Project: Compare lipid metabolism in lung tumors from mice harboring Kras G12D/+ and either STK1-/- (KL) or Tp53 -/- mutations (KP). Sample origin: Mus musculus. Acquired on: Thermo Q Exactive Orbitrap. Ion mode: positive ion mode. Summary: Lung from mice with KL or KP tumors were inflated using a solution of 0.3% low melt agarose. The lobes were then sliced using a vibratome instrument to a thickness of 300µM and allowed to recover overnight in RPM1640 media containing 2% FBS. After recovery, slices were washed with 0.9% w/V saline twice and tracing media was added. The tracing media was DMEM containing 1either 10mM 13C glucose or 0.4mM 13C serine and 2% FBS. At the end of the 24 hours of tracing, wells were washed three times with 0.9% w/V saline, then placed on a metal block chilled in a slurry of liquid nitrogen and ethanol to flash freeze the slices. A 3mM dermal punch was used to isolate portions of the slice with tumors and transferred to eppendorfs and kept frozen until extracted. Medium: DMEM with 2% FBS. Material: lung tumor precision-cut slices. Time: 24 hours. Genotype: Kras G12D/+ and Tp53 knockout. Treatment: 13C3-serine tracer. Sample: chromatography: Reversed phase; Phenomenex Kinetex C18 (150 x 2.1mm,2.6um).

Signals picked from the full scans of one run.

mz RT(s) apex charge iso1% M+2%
269.247 361 1.8e6 1 16 -
277.237 361 1.6e6 1 14 -
396.332 362 8.1e5 1 16 -
274.274 362 4.3e6 1 16 -
335.165 362 1.2e6 1 16 -
572.437 363 4.7e6 1 30 5
288.253 363 1.7e6 1 16 -
414.321 363 1.4e6 1 27 -
357.147 363 9.3e5 1 18 -
441.368 363 7.1e6 1 26 3
463.350 363 1.8e6 1 25 7
297.242 363 6.6e5 1 23 -
466.293 363 6.5e5 1 25 -
500.417 364 1.1e6 1 28 -
342.300 365 7.1e5 - - -
408.308 365 4.0e6 1 23 2
413.230 365 1.5e6 1 20 -
528.410 366 4.3e6 1 27 5
396.311 367 2.4e6 1 23 3
390.297 368 1.7e6 1 22 -
546.308 369 3.3e6 1 24 4
564.319 369 1.4e6 1 24 -
586.301 369 9.9e5 1 25 6
427.364 369 7.4e5 1 23 -
484.384 369 3.9e6 1 26 5
291.253 370 8.2e5 1 18 -
354.300 370 1.0e6 1 20 -
489.298 371 4.2e6 1 23 4
511.280 371 7.6e5 1 22 -
355.224 372 2.2e6 1 17 -
417.336 372 2.3e6 1 32 4
440.358 373 3.8e6 1 18 3
421.232 373 2.4e6 1 19 -
299.161 373 1.3e6 1 12 -
533.336 373 8.7e5 1 25 -
289.154 373 1.9e6 1 14 -
382.295 374 2.0e6 - - -
383.204 374 1.2e6 1 20 -
361.222 374 4.9e6 1 21 3
259.154 374 1.2e6 1 14 -
335.125 374 8.3e5 1 23 -
313.143 375 2.2e6 1 19 -
337.273 375 1.5e6 1 23 -
597.303 375 1.4e6 1 24 -
619.285 375 7.6e5 1 31 -
603.292 376 3.7e6 1 34 7
458.292 376 2.6e6 1 22 -
579.292 376 2.3e6 1 34 6
621.303 376 2.1e6 1 36 6
361.273 376 1.7e6 1 24 -
422.287 376 1.7e6 1 29 -
498.285 376 1.2e6 1 26 -
645.303 376 1.2e6 1 33 -
385.273 376 1.0e6 1 25 -
667.285 376 8.6e5 1 34 -
627.292 376 2.4e6 1 31 6
476.303 376 2.2e6 1 24 -
643.285 376 1.3e6 1 28 -
304.289 376 1.2e6 1 24 -
440.282 376 1.1e6 1 25 -
530.287 377 8.0e5 1 32 -
298.347 377 7.1e6 1 21 2
396.332 377 2.8e6 1 19 -
440.337 377 1.3e6 1 23 -
546.282 377 1.3e6 1 37 9
492.308 377 1.0e6 1 28 -
330.264 377 7.1e5 1 18 -
379.305 377 6.7e5 1 18 -
339.157 377 6.4e5 - - -
281.247 378 1.1e6 1 17 -
399.394 378 1.1e6 1 23 -
279.159 378 6.5e6 1 16 -
301.141 378 3.3e6 1 16 -
490.290 378 1.3e6 1 20 -
332.279 378 8.3e5 1 19 -
570.282 378 6.6e5 1 52 19
273.185 379 3.5e6 1 19 -
339.289 379 1.6e6 1 23 -
371.334 379 8.5e5 - - -
674.504 380 1.2e6 1 36 6
349.181 380 1.0e6 - - -
400.305 380 1.0e6 - - -
455.384 381 6.7e5 1 24 -
335.279 381 1.8e6 1 19 -
352.306 381 1.3e6 1 20 -
630.478 382 2.1e6 1 34 7
539.277 382 1.7e6 1 27 -
509.287 382 1.3e6 1 28 -
491.277 382 1.1e6 1 28 -
340.284 382 9.7e5 - - -
557.287 383 1.3e6 1 34 6
579.269 383 8.7e5 1 30 -
430.375 383 7.9e5 1 23 -
393.308 383 7.1e6 1 23 5
348.289 384 5.9e6 1 25 3
409.282 384 7.3e5 1 21 -
406.292 385 1.5e6 1 25 -
443.359 385 1.0e6 1 22 -
586.452 386 3.1e6 1 30 5
291.253 387 2.4e6 1 16 -
308.279 387 6.9e5 1 16 -
542.324 387 7.4e5 1 29 -
299.305 388 9.8e5 - - -
355.284 388 7.0e5 - - -
490.290 388 7.0e6 1 23 3
368.316 388 4.5e6 1 24 -
390.298 388 1.2e6 1 21 -
506.264 388 6.4e5 - - -
427.364 388 6.3e5 1 30 -
356.316 389 7.3e5 1 19 -
542.426 389 4.0e6 1 26 6
573.303 390 4.8e6 1 25 6
595.285 390 2.6e6 1 25 5
443.340 390 7.1e5 1 26 34
354.336 391 4.6e6 1 24 2
394.329 391 4.3e6 1 24 -
276.289 391 2.4e6 1 18 -
336.326 391 1.6e6 1 23 -
431.395 391 1.2e6 1 22 -
356.246 391 1.1e6 1 18 -
281.245 391 7.1e5 - - -
498.282 392 8.2e5 1 47 77
498.400 393 4.0e6 1 26 4
426.261 393 1.1e6 1 21 -
634.452 394 6.6e5 1 38 -
542.324 395 1.5e6 1 35 -
298.274 395 1.2e6 1 21 -
408.287 396 1.2e6 1 25 -
429.380 396 4.3e6 1 23 3
584.473 396 8.0e5 1 32 -
467.276 397 4.9e6 1 22 4
303.289 397 3.7e6 1 19 -
320.316 397 2.4e6 1 18 -
400.272 397 1.2e6 1 17 -
405.228 397 1.0e6 1 19 -
485.287 398 4.5e6 1 25 3
454.373 398 3.5e6 1 23 4
313.273 398 3.5e6 1 19 -
383.246 398 2.4e6 1 22 5
507.269 398 2.4e6 1 24 -
334.310 398 2.1e6 1 23 -
449.266 398 1.9e6 1 22 -
540.447 398 1.9e6 1 30 -
335.294 398 1.6e6 1 24 -
258.243 398 6.5e5 1 15 -
258.206 398 8.0e5 1 15 -
620.403 398 6.3e5 1 34 -
496.420 399 3.3e6 1 28 4
576.377 399 1.2e6 1 28 -
590.426 399 7.3e5 1 33 -
364.342 399 4.4e6 1 21 3
347.315 399 3.7e6 1 18 -
444.299 399 3.5e6 1 21 5
452.394 399 3.5e6 1 21 3
532.351 399 3.2e6 1 26 4
449.254 399 1.5e6 1 19 -
457.350 399 6.9e5 1 27 -
262.193 399 6.2e5 - - -
488.325 400 5.1e6 1 24 4
408.368 400 3.6e6 1 23 3
391.341 400 1.6e6 1 19 -
493.280 400 8.0e5 - - -
386.326 400 2.5e6 1 24 -
500.277 400 1.6e6 1 26 6
339.289 400 1.5e6 1 20 -
351.298 400 8.8e5 - - -
599.319 401 1.4e6 1 26 -
621.301 401 7.2e5 1 30 -
581.308 401 2.5e6 1 29 5
487.355 402 2.8e6 1 27 -
410.347 402 2.5e6 1 19 -
482.324 402 1.9e6 1 25 -
524.298 403 4.0e6 1 30 7
403.232 403 3.1e6 1 21 -
546.400 404 8.9e5 1 33 -
354.336 404 6.3e6 1 22 3
442.352 404 3.2e6 1 38 -
431.395 404 1.7e6 1 23 -
329.159 404 1.2e6 1 16 -
308.294 404 1.1e6 1 22 -
336.326 404 9.6e5 1 27 -
517.329 404 8.6e5 1 30 -
516.306 405 6.3e6 1 23 4
324.289 405 2.6e6 1 22 -
280.263 405 1.1e6 1 16 -
666.434 405 1.1e6 1 35 10
397.331 405 1.0e6 1 22 -
272.258 405 7.0e5 1 22 -
348.289 406 6.7e6 - - -
406.292 406 1.8e6 1 22 -
349.294 407 2.8e6 1 11 -
366.321 407 1.2e6 1 20 -
445.308 407 1.1e6 1 27 -
452.277 407 3.4e6 1 22 5
502.373 407 9.6e5 1 29 -
533.284 408 7.0e5 1 20 -
511.303 409 1.3e6 1 26 -
493.292 409 1.1e6 - - -
559.324 410 2.3e6 1 24 -
312.289 410 1.3e6 1 20 -
471.379 410 1.1e6 1 29 -
542.322 410 3.5e6 1 30 -
332.321 411 1.7e6 1 21 -
472.342 411 6.4e5 1 39 -
313.321 411 2.8e6 - - -
600.468 411 6.3e5 1 31 -
566.321 412 2.7e6 1 28 -
590.321 412 7.5e5 1 37 -
574.339 412 5.6e6 1 28 5
592.350 412 2.9e6 1 29 6
614.332 412 1.6e6 1 27 7
454.329 412 9.3e5 1 23 -
458.347 412 6.7e5 - - -
486.349 413 8.5e5 - - -
613.515 413 6.7e5 1 40 -
482.324 413 6.3e6 1 25 3
509.337 413 2.7e6 1 24 4
504.306 413 7.7e5 1 29 -
305.268 414 1.7e6 1 18 -
539.311 414 1.1e6 1 27 -
409.378 414 7.5e5 1 24 -
322.295 414 6.6e5 1 18 -
517.329 415 7.0e6 1 27 4
556.441 415 9.0e5 1 26 -
412.342 415 8.2e5 1 24 -
500.275 415 9.4e5 1 22 -
478.293 416 6.8e6 1 26 5
361.273 417 8.7e5 1 23 -
526.292 417 6.5e6 1 33 8
524.274 417 2.4e6 1 30 -
348.274 417 1.4e6 1 18 -
548.274 417 9.1e5 1 30 -
445.308 418 6.8e6 1 21 3
311.294 418 2.8e6 1 20 -
410.266 418 1.1e6 1 21 -
467.290 418 8.0e5 1 22 -
611.499 418 8.3e5 1 36 -
566.477 419 7.0e5 1 41 -
512.415 420 1.4e6 1 27 6
310.310 420 8.2e5 1 23 -
471.379 420 2.0e6 1 26 4
526.315 420 1.7e6 1 27 5
406.307 420 1.1e6 1 20 25
261.242 420 1.1e6 1 16 -
504.334 421 4.6e6 1 26 4
486.323 421 4.5e6 1 24 4
590.321 421 2.4e6 1 32 5
332.320 421 1.9e6 1 24 -
468.313 421 1.6e6 1 25 -
493.361 421 6.4e5 1 23 -
558.295 421 7.4e5 1 30 -
566.321 422 5.9e6 1 29 -
427.364 423 4.1e6 1 23 3
333.278 424 1.7e6 - - -
406.271 424 1.0e6 1 25 8
468.389 425 2.0e6 1 27 -
351.289 425 1.7e6 1 22 -
601.334 425 7.4e5 1 25 -
341.305 426 2.2e6 1 21 -
548.274 426 1.5e6 1 32 -
500.274 426 1.1e6 1 22 -
570.355 426 8.2e5 1 33 -
422.323 427 5.2e6 1 24 -
524.274 427 3.5e6 1 24 -
530.287 428 9.2e5 1 32 -
534.295 428 1.4e6 1 28 -
508.339 428 1.0e6 1 26 -
424.363 430 2.3e6 1 23 4
307.333 430 3.7e6 - - -
330.246 431 6.8e5 - - -
546.355 432 1.8e6 1 30 -
282.279 432 5.3e6 1 23 9
289.323 432 2.9e6 1 21 -
450.357 432 1.5e6 1 33 -
528.308 432 8.1e5 1 29 -
438.394 432 6.5e5 1 37 -
308.337 433 7.5e5 1 10 -
300.289 433 5.3e6 1 25 10
476.274 433 1.5e6 1 25 -
338.305 433 8.0e5 1 24 -
313.273 434 2.2e6 1 21 -
402.357 434 8.3e5 1 24 -
351.229 435 3.3e6 1 25 -
580.360 435 1.8e6 1 30 -
381.335 435 1.0e6 1 30 -
398.363 435 6.3e5 - - -
421.340 435 1.0e6 1 27 -
352.320 436 2.7e6 1 24 -
580.493 436 1.8e6 1 34 7
363.310 436 1.6e6 1 18 -
329.247 436 6.6e5 1 21 -
594.376 436 4.7e6 1 32 5
376.318 436 2.2e6 1 23 -
380.337 436 1.7e6 - - -
620.485 436 1.1e6 1 31 -
258.279 436 7.8e5 1 17 -
296.294 436 6.6e5 1 25 -
327.308 436 6.4e5 - - -
623.316 437 3.6e6 1 28 5
341.305 437 2.6e6 1 24 -
570.355 437 2.1e6 1 32 7
413.384 437 1.2e6 1 22 -
504.307 437 6.7e5 - - -
284.331 438 7.2e5 - - -
555.387 439 1.9e6 1 27 -
444.368 439 4.5e6 1 32 5
529.323 439 2.1e6 1 21 -
478.329 440 1.7e6 1 25 -
524.333 440 9.7e5 1 24 -
528.319 441 7.0e5 - - -
515.313 441 1.0e6 2 54 -
534.295 442 3.8e6 1 28 8
322.274 442 1.1e6 1 22 -
528.308 443 1.6e6 1 36 -
370.331 443 6.4e5 1 25 -
546.355 443 3.5e6 1 27 6
448.339 443 1.1e6 1 21 -
583.504 443 1.1e6 1 36 -
319.284 444 1.8e6 1 19 -
544.337 444 1.5e6 - - -
565.493 444 8.9e5 1 39 -
342.300 444 8.5e5 1 21 -
315.174 445 4.2e6 1 23 3
376.318 445 6.8e6 1 23 3
319.299 445 5.3e6 1 21 3
622.407 446 4.7e6 1 35 9
309.349 446 3.9e6 1 19 -
413.385 446 2.7e6 1 24 -
475.297 446 2.5e6 1 32 18
302.305 446 1.6e6 - - -
513.318 446 1.4e6 1 31 -
495.309 446 1.2e6 - - -
492.324 446 1.1e6 1 29 -
392.292 446 7.8e5 1 25 -
476.274 446 5.3e6 1 23 4
436.282 446 1.5e6 1 27 5
285.242 446 1.3e6 1 18 -
303.308 446 7.9e5 - - -
303.253 447 7.6e5 1 19 -
304.312 447 1.0e6 - - -
674.483 448 7.0e5 1 49 -
504.308 448 1.6e6 1 25 9
480.308 449 6.9e6 1 29 5
326.305 449 6.6e6 1 20 2
308.294 449 6.1e6 1 19 2
348.287 449 1.7e6 1 20 -
385.353 449 7.6e5 1 23 -
339.289 449 7.2e5 - - -
291.268 449 6.9e5 1 23 -
409.331 450 1.1e6 1 29 -
275.258 450 1.3e6 1 18 -
360.362 451 2.3e6 1 26 4
500.373 451 1.9e6 1 34 6
324.326 452 2.8e6 1 22 -
411.369 453 7.5e6 1 26 3
462.297 453 1.2e6 1 30 -
335.294 454 6.6e6 1 21 3
725.616 454 4.5e6 1 43 9
390.276 454 2.1e6 1 22 6
713.616 455 1.1e6 1 48 13
572.371 455 8.9e5 1 31 -
470.384 455 8.7e5 - - -
544.337 455 6.2e6 1 26 4
362.302 455 3.5e6 1 21 2
286.310 455 1.1e6 1 20 -
476.373 455 8.1e5 1 40 -
414.357 456 7.0e6 1 27 4
515.387 456 4.8e6 1 28 5
399.369 456 1.3e6 1 24 -
344.262 457 2.8e6 1 20 6
440.373 457 9.4e5 1 28 -
379.237 458 1.2e6 1 24 -
656.568 459 1.1e6 1 39 9
255.232 459 8.8e5 1 15 -
357.347 459 6.2e5 1 19 -
597.520 460 4.5e6 1 39 7
579.509 460 4.1e6 1 38 7
348.289 460 1.8e6 1 23 -
530.324 460 1.1e6 1 33 -
619.502 460 4.5e6 1 36 8
502.290 460 3.6e6 1 23 -
688.499 460 2.8e6 1 44 9
693.455 461 2.3e6 1 37 11
548.371 461 1.0e6 1 33 -
587.355 461 8.9e5 1 29 -
403.305 461 5.9e6 1 23 3
353.245 461 1.0e6 1 26 -
425.287 462 6.9e6 1 22 3
473.340 462 2.4e6 1 26 -
704.447 462 2.0e6 1 38 10
602.371 462 2.3e6 1 32 7
620.381 462 1.3e6 1 30 -
376.318 462 1.1e6 1 22 -
399.251 463 1.1e6 - - -
642.364 463 7.7e5 1 36 -
301.211 463 2.1e6 1 15 -
429.318 463 6.3e5 1 17 -
439.378 463 6.2e5 1 35 -
351.251 464 2.3e6 1 20 -
311.258 465 6.8e5 1 18 -
